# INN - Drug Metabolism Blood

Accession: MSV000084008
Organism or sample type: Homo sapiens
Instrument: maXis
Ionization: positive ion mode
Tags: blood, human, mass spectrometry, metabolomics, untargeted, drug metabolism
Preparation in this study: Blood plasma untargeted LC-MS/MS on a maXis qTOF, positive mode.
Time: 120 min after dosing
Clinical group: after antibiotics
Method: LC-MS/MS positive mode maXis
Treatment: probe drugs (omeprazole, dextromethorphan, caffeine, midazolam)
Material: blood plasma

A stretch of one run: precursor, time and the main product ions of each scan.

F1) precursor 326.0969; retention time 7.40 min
90.9756 15
150.0919 5
254.1057 4
268.0582 5
280.1069 5
285.0721 13
296.0505 16
310.0721 6
311.0731 28
326.0999 100

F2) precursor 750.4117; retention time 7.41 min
248.8612 13
308.8598 11
378.9221 10
488.8625 11
695.3397 10
709.3821 100
710.3261 18
710.3841 36
711.3881 25
712.3730 33

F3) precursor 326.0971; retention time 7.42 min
120.0812 3
158.9635 6
268.0532 4
269.0551 5
285.0717 4
286.0742 4
296.0513 24
297.0528 6
311.0760 20
326.0973 100

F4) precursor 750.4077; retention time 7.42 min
158.9687 12
216.9187 9
218.9193 6
222.8729 7
226.9442 11
693.3513 13
709.3806 100
710.3902 36
711.3901 24
712.3862 8

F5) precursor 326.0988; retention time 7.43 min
239.0583 2
268.0554 6
269.0514 2
285.0669 4
296.0492 23
297.0595 4
310.0724 2
311.0744 17
312.0815 4
326.0963 100

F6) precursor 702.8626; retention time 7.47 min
158.9641 27
195.0010 8
226.9531 100
355.8103 7
362.9233 10
430.9252 38
431.9206 11
495.8796 7
498.8882 9
566.8834 29

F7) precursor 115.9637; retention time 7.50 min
76.9304 14
92.9455 26
98.9596 9
115.9634 100

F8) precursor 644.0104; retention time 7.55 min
220.8631 10
232.8619 7
248.9042 8
294.8797 7
354.2571 8
422.8151 8
483.7898 13
497.8293 8
566.7773 8
644.0090 100
